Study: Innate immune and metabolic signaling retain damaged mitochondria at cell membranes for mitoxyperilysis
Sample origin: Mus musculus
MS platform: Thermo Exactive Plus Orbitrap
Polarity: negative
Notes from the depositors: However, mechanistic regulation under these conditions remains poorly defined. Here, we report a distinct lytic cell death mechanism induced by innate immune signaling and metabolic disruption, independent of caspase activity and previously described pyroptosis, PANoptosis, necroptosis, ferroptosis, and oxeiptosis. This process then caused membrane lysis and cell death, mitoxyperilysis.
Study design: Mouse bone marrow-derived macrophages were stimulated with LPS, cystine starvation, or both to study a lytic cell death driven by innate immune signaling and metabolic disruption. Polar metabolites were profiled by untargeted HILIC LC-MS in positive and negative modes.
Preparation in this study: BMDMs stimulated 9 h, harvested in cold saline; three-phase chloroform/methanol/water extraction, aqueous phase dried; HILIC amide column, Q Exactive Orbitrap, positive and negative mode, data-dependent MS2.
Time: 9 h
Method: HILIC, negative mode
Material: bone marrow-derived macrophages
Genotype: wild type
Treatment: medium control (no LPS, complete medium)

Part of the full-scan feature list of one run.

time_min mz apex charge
5.24 301.166 1.6e6 -
5.24 512.297 1.4e6 -
5.24 370.278 1.4e6 -
5.27 885.553 9.9e7 1
5.27 883.538 5.2e7 1
5.27 857.523 2.2e7 1
5.27 297.134 1.5e7 -
5.27 255.233 1.5e7 1
5.27 131.071 1.3e7 -
5.27 116.929 9.8e6 -
5.27 333.111 7.6e6 1
5.27 357.156 5.6e6 -
5.27 283.264 5.3e6 1
5.27 137.024 4.1e6 1
5.27 881.523 3.7e6 1
5.27 85.029 2.8e6 -
5.27 871.539 2.5e6 1
5.27 873.555 2.2e6 1
5.31 861.554 4.1e7 1
5.31 859.539 1.0e7 1
5.31 835.537 8.9e6 1
5.31 833.522 6.6e6 1
5.31 788.549 1.7e6 -
5.31 760.518 1.7e6 1
5.31 786.533 1.6e6 1
5.35 202.109 1.7e6 1
5.43 132.868 2.4e6 -
5.47 129.019 2.3e6 1
5.47 281.248 1.6e6 1
5.64 134.865 2.2e6 -
5.68 123.902 1.8e6 1
5.76 115.040 1.4e6 1
5.93 80.917 2.4e7 -
5.97 78.919 2.3e7 -
6.17 125.900 1.5e6 -
6.42 61.988 5.2e7 -
6.84 122.976 5.3e6 1
6.84 125.900 1.6e6 -
7.16 80.917 8.5e7 -
7.21 167.852 2.5e6 1
